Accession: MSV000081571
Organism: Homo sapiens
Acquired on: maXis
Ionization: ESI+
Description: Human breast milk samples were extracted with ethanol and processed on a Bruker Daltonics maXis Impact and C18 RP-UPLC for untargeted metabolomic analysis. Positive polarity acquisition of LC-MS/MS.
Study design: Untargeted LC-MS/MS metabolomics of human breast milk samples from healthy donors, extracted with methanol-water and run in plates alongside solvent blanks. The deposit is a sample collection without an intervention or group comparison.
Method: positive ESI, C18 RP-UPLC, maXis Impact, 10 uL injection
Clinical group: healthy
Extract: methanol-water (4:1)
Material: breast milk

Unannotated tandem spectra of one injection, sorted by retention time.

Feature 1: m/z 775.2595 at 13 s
207.024:115 267.045:366 327.062:91 362.097:268 365.106:999 366.109:122 387.082:129 435.125:163 489.113:150 609.160:152

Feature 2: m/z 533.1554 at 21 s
182.031:200 191.038:348 200.044:229 263.059:262 272.064:453 279.039:113 281.070:333 321.049:173 353.091:503 362.096:999

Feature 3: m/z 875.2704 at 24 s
353.089:50 362.095:999 363.097:59 533.153:115 533.655:42

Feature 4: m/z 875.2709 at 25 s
353.092:47 362.096:999 363.097:58 533.155:114 533.654:42

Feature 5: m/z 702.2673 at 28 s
127.040:40 145.050:90 163.060:294 272.063:80 281.071:61 325.113:140 353.092:154 362.096:999 363.097:43 365.105:287

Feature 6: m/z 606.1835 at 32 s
191.037:225 263.060:271 264.071:463 272.065:210 321.048:167 353.090:431 362.096:999 363.095:201 365.103:337 435.127:280

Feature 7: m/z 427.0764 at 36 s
97.031:125 98.975:127 161.010:114 170.996:180 179.018:115 182.996:119 237.029:214 261.026:669 262.029:126 279.038:999

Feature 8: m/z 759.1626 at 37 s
261.027:145 279.037:440 321.049:717 417.048:242 435.056:443 437.058:187 483.103:999 484.114:141 603.147:266 604.141:141

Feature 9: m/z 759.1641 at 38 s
261.026:254 279.038:713 321.049:693 393.070:172 417.045:340 419.050:145 435.058:442 437.055:191 483.102:999 603.150:529

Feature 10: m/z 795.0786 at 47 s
174.054:152 348.002:72 365.106:269 373.024:82 375.322:77 434.298:73 444.280:79 460.376:73 644.018:999 645.008:120

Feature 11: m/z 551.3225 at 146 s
183.147:159 198.123:140 211.143:180 226.118:734 227.104:183 323.169:271 341.181:287 436.255:154 438.233:999 439.236:115

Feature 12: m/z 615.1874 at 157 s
301.072:186 337.103:999 338.105:164

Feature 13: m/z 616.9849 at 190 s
129.101:350 136.074:999 181.097:556 197.127:372 208.105:280 209.093:273 226.149:267 233.093:338 261.090:539 338.131:545

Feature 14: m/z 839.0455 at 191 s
133.059:124 157.100:121 198.123:229 226.118:999 227.073:148 227.097:122 227.126:235 244.096:168 324.153:195 341.179:310

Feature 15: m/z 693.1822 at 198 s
169.133:209 197.128:195 226.119:999 227.122:258 230.114:216 231.097:204 345.175:953 346.178:212 436.258:245 600.322:214

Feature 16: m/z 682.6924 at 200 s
115.087:416 129.104:234 136.076:999 226.118:922 227.102:325 261.088:262 340.183:389 600.270:254 649.334:384 682.695:337

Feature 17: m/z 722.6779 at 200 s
116.071:389 156.076:866 183.148:999 201.107:236 211.144:730 215.138:494 298.176:650 371.227:271 641.635:423 641.969:317

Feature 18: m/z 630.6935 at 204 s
101.071:276 183.148:249 200.105:999 201.086:888 226.119:689 354.176:513 453.248:649 467.271:271 552.319:452 566.328:402

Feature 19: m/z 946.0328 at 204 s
226.116:173 354.174:272 414.236:384 453.247:218 467.262:177 552.316:168 566.330:297 567.334:141 665.397:193 946.029:999

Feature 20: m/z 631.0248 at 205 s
200.104:402 201.088:592 211.144:301 226.115:999 354.174:807 425.256:442 453.250:568 467.261:399 552.316:594 566.323:296

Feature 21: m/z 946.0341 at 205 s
211.143:170 226.118:301 354.174:306 414.236:438 453.244:297 467.255:250 566.329:317 665.398:286 666.387:153 946.031:999

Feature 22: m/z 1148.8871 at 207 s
126.057:139 138.055:697 168.063:285 186.075:214 204.083:461 274.092:276 293.098:114 366.140:999 367.150:208 691.345:190

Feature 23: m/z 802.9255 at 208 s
198.124:96 226.119:532 230.116:106 248.125:104 327.165:168 328.149:100 345.177:999 346.178:231 377.220:117 581.274:101

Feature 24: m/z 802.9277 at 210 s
198.126:252 226.118:537 230.111:400 231.098:131 248.122:146 327.166:180 328.156:162 339.201:150 345.179:999 346.177:197

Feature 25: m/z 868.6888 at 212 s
116.069:214 183.150:666 187.107:194 211.145:556 215.140:999 298.175:567 327.165:179 370.171:203 807.906:346 808.150:308

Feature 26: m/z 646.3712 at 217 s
115.084:297 129.101:608 171.149:950 197.127:452 199.145:999 226.121:817 226.153:443 227.103:612 340.185:396 575.329:290

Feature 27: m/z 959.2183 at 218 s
171.115:75 183.150:216 189.119:69 211.145:244 212.148:96 286.175:999 287.179:184 385.248:85 858.899:119 887.925:76

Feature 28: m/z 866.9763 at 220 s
197.128:171 211.145:231 233.127:223 261.122:511 360.194:238 415.253:232 589.298:318 659.348:190 659.852:170 866.978:999

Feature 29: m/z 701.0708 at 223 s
169.133:430 183.148:490 200.103:919 201.087:678 211.144:640 226.119:999 354.177:929 453.248:505 552.318:470 677.395:478

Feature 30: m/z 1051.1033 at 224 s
183.150:278 211.144:396 226.117:201 228.168:293 354.177:266 414.230:324 453.242:186 454.248:138 552.313:135 1051.104:999

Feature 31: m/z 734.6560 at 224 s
129.103:397 169.098:417 198.123:374 226.120:999 227.100:704 268.165:421 340.186:428 351.203:332 367.234:331 608.376:377

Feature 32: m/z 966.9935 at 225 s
126.053:263 138.055:965 168.064:582 186.076:496 204.086:999 243.110:176 366.141:858 367.141:134 426.231:168 933.521:118

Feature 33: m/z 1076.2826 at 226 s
126.056:163 138.054:638 168.066:430 186.077:338 204.087:999 243.110:136 274.092:675 292.105:243 366.138:606 367.141:145

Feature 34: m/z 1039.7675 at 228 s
126.053:224 138.054:819 168.063:511 179.032:129 186.077:392 197.039:135 204.086:703 274.093:552 292.101:285 366.137:999

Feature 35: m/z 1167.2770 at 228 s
126.054:168 138.054:268 144.067:136 168.065:167 186.076:591 204.085:999 205.089:143 243.108:110 366.140:779 367.142:144

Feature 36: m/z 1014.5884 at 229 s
138.055:203 204.086:270 226.113:139 244.129:999 245.130:184 261.121:121 274.083:134 354.179:107 504.246:407 1014.585:325

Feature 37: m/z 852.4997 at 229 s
226.119:155 233.128:656 261.123:999 279.133:196 354.176:348 376.185:881 453.248:175 565.340:178 759.481:253 776.505:155

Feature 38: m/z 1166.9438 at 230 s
126.056:251 138.054:436 144.067:315 168.066:252 186.076:650 204.086:999 205.091:130 366.139:663 367.138:220 1143.674:106

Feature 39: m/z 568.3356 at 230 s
116.068:423 198.122:370 208.110:333 226.117:999 233.129:502 261.124:312 323.205:317 354.178:919 453.245:294 549.341:395

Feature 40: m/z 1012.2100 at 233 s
169.135:536 243.108:833 280.167:438 372.152:999 426.234:523 485.237:599 523.294:380 735.405:379 735.908:450 763.405:820

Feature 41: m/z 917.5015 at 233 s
198.123:201 226.118:999 227.104:234 345.176:424 351.204:480 379.196:574 438.234:249 478.266:538 608.373:233 917.501:303

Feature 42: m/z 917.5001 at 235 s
198.125:219 226.118:999 227.118:286 345.176:254 351.204:354 379.197:631 438.236:786 478.263:441 912.153:188 917.497:306

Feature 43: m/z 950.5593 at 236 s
226.117:495 233.128:631 261.124:905 351.205:263 376.187:999 379.197:242 478.262:221 762.473:290 763.477:243 950.557:692

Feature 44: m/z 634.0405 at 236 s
116.069:384 197.125:346 198.124:378 226.116:999 233.128:470 243.141:326 261.121:407 325.184:354 354.176:791 453.244:370

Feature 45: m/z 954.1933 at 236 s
226.117:701 233.127:257 261.122:588 351.202:627 352.202:249 376.189:374 379.197:915 478.264:999 950.556:330 951.062:343

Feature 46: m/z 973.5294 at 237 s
143.117:254 226.118:234 351.203:720 352.207:225 379.198:650 380.198:197 450.266:361 478.265:999 479.270:277 591.351:356

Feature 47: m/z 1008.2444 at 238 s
218.113:344 226.118:410 354.178:437 355.177:411 414.235:999 415.237:233 453.250:420 849.486:259 899.034:301 899.529:332

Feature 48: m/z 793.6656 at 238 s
110.072:359 132.076:417 183.150:461 199.179:272 211.144:330 226.083:642 243.109:999 296.089:252 355.125:280 372.152:597

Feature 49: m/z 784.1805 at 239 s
169.134:467 183.149:538 205.119:502 211.145:446 243.110:999 252.110:465 280.165:561 372.152:863 485.238:486 729.408:414

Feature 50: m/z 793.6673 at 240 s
110.071:439 132.077:578 183.150:407 205.119:307 209.056:243 226.082:583 243.109:999 355.125:387 372.153:549 485.238:247

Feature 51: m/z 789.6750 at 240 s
110.071:464 132.078:687 183.150:526 211.143:468 226.083:842 243.110:999 252.108:417 280.167:449 355.126:530 372.151:865

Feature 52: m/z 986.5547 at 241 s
226.119:362 244.165:533 351.199:587 379.198:886 396.226:315 478.264:999 495.294:502 608.375:458 977.044:342 986.566:619

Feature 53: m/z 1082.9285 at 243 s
280.168:760 426.236:771 485.241:679 572.335:684 572.828:572 598.319:548 784.946:928 785.440:606 839.447:643 862.480:999

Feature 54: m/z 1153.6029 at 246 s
205.118:403 298.179:407 498.186:440 572.322:312 784.943:301 785.440:414 862.477:536 866.480:301 1143.651:999 1144.653:598

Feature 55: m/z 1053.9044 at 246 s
269.125:501 280.164:468 398.166:999 426.235:520 511.250:896 624.335:537 657.841:407 714.385:345 714.889:405 862.477:356

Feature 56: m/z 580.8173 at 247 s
116.070:385 201.123:999 202.124:112 223.154:146 229.114:155 244.093:145 251.148:135 358.168:113 365.188:138 466.238:141

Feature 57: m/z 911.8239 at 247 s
169.134:231 226.117:320 351.202:889 352.202:230 379.197:999 380.201:269 450.268:272 478.266:885 479.267:304 591.349:264

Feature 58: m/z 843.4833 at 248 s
226.117:326 233.128:831 261.123:999 354.174:423 376.185:547 436.257:168 453.249:195 549.342:199 552.313:235 759.469:625

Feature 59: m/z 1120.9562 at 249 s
199.180:521 280.165:409 598.322:488 711.398:420 784.946:544 785.441:572 862.473:999 863.488:472 895.995:508 1120.958:440

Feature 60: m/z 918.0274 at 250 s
183.149:419 200.102:423 211.145:377 218.114:402 226.118:832 323.169:299 354.176:999 414.234:724 436.253:462 453.248:300

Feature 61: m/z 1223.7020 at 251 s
168.066:134 183.149:363 211.142:419 226.120:166 323.168:182 414.232:163 436.255:421 1185.683:140 1186.005:160 1223.706:999

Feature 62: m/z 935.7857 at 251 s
201.087:267 226.118:767 228.132:276 243.143:305 323.169:366 354.177:999 414.233:725 552.315:275 889.515:373 905.490:316

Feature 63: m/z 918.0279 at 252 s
183.149:597 200.102:332 211.142:392 218.113:442 226.118:997 243.145:337 323.169:397 354.177:999 414.234:641 436.253:388

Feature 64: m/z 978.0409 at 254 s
143.119:114 226.117:142 351.202:475 379.196:934 380.200:114 450.270:269 478.265:999 479.266:252 591.346:236 592.350:155

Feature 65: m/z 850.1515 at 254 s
183.149:156 226.119:758 323.176:257 327.169:164 341.176:139 355.234:277 438.236:999 439.235:351 624.369:200 697.373:165

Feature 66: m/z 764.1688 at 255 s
129.101:368 133.060:684 217.134:430 226.121:999 226.153:589 233.128:471 245.127:419 507.226:383 640.375:480 753.448:477

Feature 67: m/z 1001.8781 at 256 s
136.074:423 197.129:417 280.164:715 298.174:450 426.236:605 467.249:999 572.330:440 572.830:543 580.337:426 862.478:547

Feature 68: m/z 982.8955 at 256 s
211.145:57 226.118:100 244.128:999 245.131:99 354.177:79 436.255:48 453.247:54 504.244:367 505.248:97 552.314:50

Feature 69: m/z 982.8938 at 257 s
147.076:71 211.144:67 226.119:89 244.128:999 245.133:128 323.169:79 354.176:81 436.255:80 504.246:277 505.248:106

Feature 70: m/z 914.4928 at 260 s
133.061:604 217.131:510 226.119:847 226.153:454 328.165:496 339.201:426 507.222:999 634.347:531 634.849:603 668.388:440

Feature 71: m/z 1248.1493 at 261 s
138.054:356 144.068:108 168.066:500 186.075:212 204.085:674 274.093:261 292.101:132 366.139:999 367.144:216 512.199:99

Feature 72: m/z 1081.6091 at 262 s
197.128:542 204.086:798 366.139:560 425.747:917 426.239:999 482.291:544 538.831:554 572.327:654 572.827:562 862.475:576

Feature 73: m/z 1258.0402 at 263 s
204.086:487 211.105:218 228.134:999 299.169:853 366.138:373 412.259:496 525.336:243 862.479:289 1143.643:280 1258.045:317

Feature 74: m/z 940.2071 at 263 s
183.149:212 211.143:238 226.118:366 233.128:714 261.122:999 354.176:421 376.186:878 377.190:191 436.254:211 453.245:201

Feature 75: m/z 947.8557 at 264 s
183.149:603 203.121:619 226.118:734 248.124:999 261.122:746 376.187:689 444.245:698 507.228:650 929.497:878 947.864:799

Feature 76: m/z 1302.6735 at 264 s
126.054:117 138.054:453 168.064:299 186.076:152 204.087:999 274.090:226 292.104:114 366.138:583 367.142:131 512.193:184

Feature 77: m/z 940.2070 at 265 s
183.148:328 211.144:263 217.118:256 226.119:363 233.128:885 261.122:999 262.125:243 354.177:326 376.186:995 453.246:290

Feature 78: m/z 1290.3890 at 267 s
138.055:295 168.063:270 169.131:237 186.075:425 204.086:999 226.120:241 325.187:243 366.142:443 512.197:198 1290.396:406

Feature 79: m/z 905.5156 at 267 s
136.074:155 169.134:320 197.130:452 298.179:149 316.186:999 317.186:168 325.184:173 479.244:150 603.347:170 721.452:241

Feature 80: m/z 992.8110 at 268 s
169.133:767 183.149:583 197.127:882 205.117:680 280.166:999 426.233:644 572.328:659 572.832:601 729.402:598 862.480:759

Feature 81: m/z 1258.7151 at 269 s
204.085:490 226.117:873 298.178:530 354.175:733 426.234:515 453.243:471 862.477:508 1059.647:459 1143.656:999 1144.649:559

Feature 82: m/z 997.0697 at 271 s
169.133:982 183.150:638 197.128:999 211.143:578 282.180:504 396.224:604 426.232:594 603.349:494 721.458:614 729.401:517

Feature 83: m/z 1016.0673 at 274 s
143.119:447 169.134:999 183.148:535 197.128:805 211.144:951 226.121:497 325.185:926 396.220:719 509.307:826 973.537:499

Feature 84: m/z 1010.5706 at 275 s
143.117:660 169.131:810 183.152:921 197.128:846 211.145:885 325.186:819 396.225:906 426.238:730 509.311:999 572.329:681

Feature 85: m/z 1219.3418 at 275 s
169.132:385 204.086:415 296.158:390 381.254:381 409.242:999 522.327:579 784.942:484 862.482:520 1143.652:633 1144.658:419

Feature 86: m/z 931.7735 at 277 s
129.102:417 183.149:507 211.142:999 226.118:500 326.206:429 484.786:428 507.224:515 640.374:641 753.443:526 931.770:821

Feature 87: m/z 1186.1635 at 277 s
183.150:910 211.145:650 226.120:999 268.166:697 326.168:487 340.162:497 367.235:666 410.238:755 578.293:451 1135.616:472

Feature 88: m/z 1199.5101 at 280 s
183.148:469 211.145:479 226.118:999 280.165:612 323.169:640 354.175:531 426.234:545 572.325:534 1143.648:886 1144.656:743

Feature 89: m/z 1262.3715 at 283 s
183.148:543 211.143:526 226.119:999 268.167:515 340.164:480 410.239:588 578.296:530 1071.564:669 1072.062:658 1072.557:480

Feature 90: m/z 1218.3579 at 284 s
185.127:999 226.118:797 280.164:646 323.169:627 354.177:672 426.232:894 784.943:632 862.478:787 1143.651:981 1144.647:894

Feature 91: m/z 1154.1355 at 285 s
183.149:493 211.143:799 226.118:690 268.164:738 282.180:482 367.232:777 410.237:999 480.319:641 1071.557:600 1072.061:709

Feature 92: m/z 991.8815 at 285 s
183.149:108 198.122:98 211.144:96 226.118:607 327.165:92 345.176:999 346.178:206 436.254:250 780.425:104 835.428:89

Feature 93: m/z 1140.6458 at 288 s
183.149:308 211.144:326 226.117:999 323.171:306 327.167:374 436.255:331 511.286:409 624.373:604 1051.593:534 1052.596:330

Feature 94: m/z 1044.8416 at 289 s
138.054:255 183.150:456 204.086:248 211.143:355 226.118:999 227.103:510 245.128:228 340.160:244 444.237:211 640.375:277

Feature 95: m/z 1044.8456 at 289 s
110.072:197 183.148:302 204.086:216 211.142:413 226.117:999 227.103:485 244.129:233 507.222:210 640.381:284 1044.835:209

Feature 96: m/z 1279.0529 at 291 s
169.098:315 226.118:335 268.166:635 282.180:334 367.233:552 410.240:999 439.255:310 480.317:341 1016.544:455 1167.606:365

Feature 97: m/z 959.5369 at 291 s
183.150:529 211.145:424 226.119:999 229.119:329 326.170:294 340.161:340 367.235:361 410.239:536 439.256:300 584.307:283

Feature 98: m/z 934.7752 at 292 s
183.148:600 198.123:315 211.145:490 226.119:999 233.126:258 268.163:368 340.175:260 367.230:289 410.241:240 473.237:264

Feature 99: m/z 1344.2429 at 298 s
169.095:225 183.147:454 211.144:573 226.118:999 268.166:247 323.173:305 367.232:229 410.237:380 436.255:497 480.318:247

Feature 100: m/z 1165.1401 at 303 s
183.148:235 211.143:215 226.118:999 323.170:206 327.167:172 345.176:996 346.177:179 381.213:187 436.255:429 780.424:217
